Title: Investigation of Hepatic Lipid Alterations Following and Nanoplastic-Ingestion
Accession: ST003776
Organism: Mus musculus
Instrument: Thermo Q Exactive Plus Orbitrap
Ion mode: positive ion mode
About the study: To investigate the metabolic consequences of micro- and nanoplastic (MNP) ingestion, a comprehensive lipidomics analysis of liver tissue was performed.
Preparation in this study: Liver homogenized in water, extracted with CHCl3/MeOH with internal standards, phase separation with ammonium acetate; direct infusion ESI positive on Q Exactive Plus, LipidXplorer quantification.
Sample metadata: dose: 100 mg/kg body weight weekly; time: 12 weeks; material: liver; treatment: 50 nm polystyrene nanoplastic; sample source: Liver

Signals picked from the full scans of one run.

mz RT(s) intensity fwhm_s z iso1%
418.2208 662 5.1e4 7 - -
392.3000 662 3.0e4 4 - -
404.1589 662 2.9e4 2 - -
396.2402 662 2.6e4 3 - -
416.2664 662 2.6e4 2 - -
396.3106 662 2.5e4 2 - -
412.3266 662 2.0e4 3 - -
381.2260 662 1.9e4 5 - -
382.2951 662 1.7e4 2 - -
388.3933 662 1.6e4 5 - -
427.3778 662 9.3e4 6 - -
391.3412 662 3.0e4 2 - -
391.2321 662 2.6e4 2 - -
389.3046 662 2.5e4 5 - -
383.3308 662 2.1e4 2 - -
411.1718 662 2.1e4 2 - -
419.1314 662 1.9e4 3 - -
410.2665 662 1.7e4 5 - -
421.1677 662 9.3e3 4 - -
418.2794 663 3.7e4 3 - -
392.1034 663 2.2e4 6 - -
396.4198 663 1.9e4 6 - -
427.3891 663 1.8e4 2 - -
408.2515 663 4.5e4 7 2 41
430.2435 663 2.8e4 3 - -
429.2168 663 2.3e4 8 - -
425.3616 663 2.2e4 3 - -
393.1154 663 1.6e4 7 - -
411.0362 663 1.3e4 6 - -
402.1799 663 1.0e4 5 - -
385.1202 663 1.0e4 7 - -
383.2233 663 9.7e3 3 - -
397.2572 663 8.9e3 4 - -
381.3727 663 8.8e3 3 - -
415.3177 663 7.2e3 4 - -
425.1487 664 5.5e4 8 - -
428.2849 664 4.5e4 5 - -
391.2616 664 3.4e4 3 - -
389.3451 664 2.4e4 4 - -
424.2895 664 1.3e4 7 - -
403.3599 664 1.1e4 4 - -
395.1464 664 9.2e3 6 - -
391.2027 664 2.7e4 3 - -
428.3366 664 2.7e4 2 - -
406.2435 664 2.7e4 4 - -
389.1206 664 1.4e4 4 - -
427.4701 664 1.3e4 6 - -
395.2047 664 1.0e4 6 - -
387.2641 664 9.4e3 7 - -
423.3829 664 8.3e3 7 - -
389.3257 664 8.1e3 7 - -
425.2665 665 3.7e4 5 - -
398.2025 665 3.3e4 5 - -
393.1882 665 3.2e4 2 - -
428.3813 665 3.1e4 5 - -
386.2899 665 2.8e4 2 - -
412.3057 665 2.7e4 4 1 35
397.2430 665 2.1e4 5 - -
420.2224 665 1.2e4 10 - -
414.2504 665 1.1e4 6 - -
422.3255 665 8.8e3 8 - -
395.2787 665 3.6e4 8 - -
388.3163 665 2.8e4 5 - -
419.3879 665 2.3e4 5 - -
404.2912 665 2.2e4 6 - -
425.1933 665 2.1e4 5 - -
408.2295 665 2.1e4 9 - -
413.2377 665 1.6e4 5 - -
409.2579 665 1.1e4 9 - -
386.7399 665 1.1e4 9 - -
381.1882 665 1.1e4 7 - -
381.2629 665 8.4e3 5 - -
407.3361 666 3.5e4 4 - -
412.1849 666 3.3e4 5 - -
418.3159 666 2.9e4 3 - -
390.7325 666 2.5e4 4 - -
393.2459 666 2.2e4 5 - -
422.3836 666 2.0e4 6 - -
387.2570 666 2.0e4 3 - -
425.3732 666 1.7e4 5 - -
413.3624 666 1.1e4 5 - -
399.7478 666 4.2e4 7 - -
421.1832 666 2.8e4 3 - -
412.2333 666 1.3e4 5 - -
401.2876 666 9.9e3 5 - -
397.3056 667 2.4e4 6 - -
404.2487 667 2.2e4 6 - -
423.1776 667 2.1e4 8 - -
380.1549 667 1.9e4 5 - -
383.3307 667 2.5e4 5 - -
399.1962 667 1.9e4 4 - -
425.2130 668 3.2e4 7 - -
409.3114 668 2.0e4 2 - -
423.2501 668 2.0e4 6 - -
411.3619 668 1.1e4 5 - -
387.2158 668 1.0e4 5 - -
429.2329 668 1.3e4 4 - -
417.3716 668 9.9e3 4 - -
415.3232 668 9.1e3 3 - -
425.2857 669 3.1e4 4 - -
393.2627 669 2.3e4 4 - -
421.2419 669 1.0e4 5 - -
395.2194 669 8.4e3 3 - -
407.2790 669 4.9e4 10 - -
424.4145 669 1.0e4 2 - -
418.3160 670 3.0e4 2 - -
381.2515 670 1.1e4 5 - -
393.1517 670 3.9e4 3 - -
409.2714 671 4.1e4 4 - -
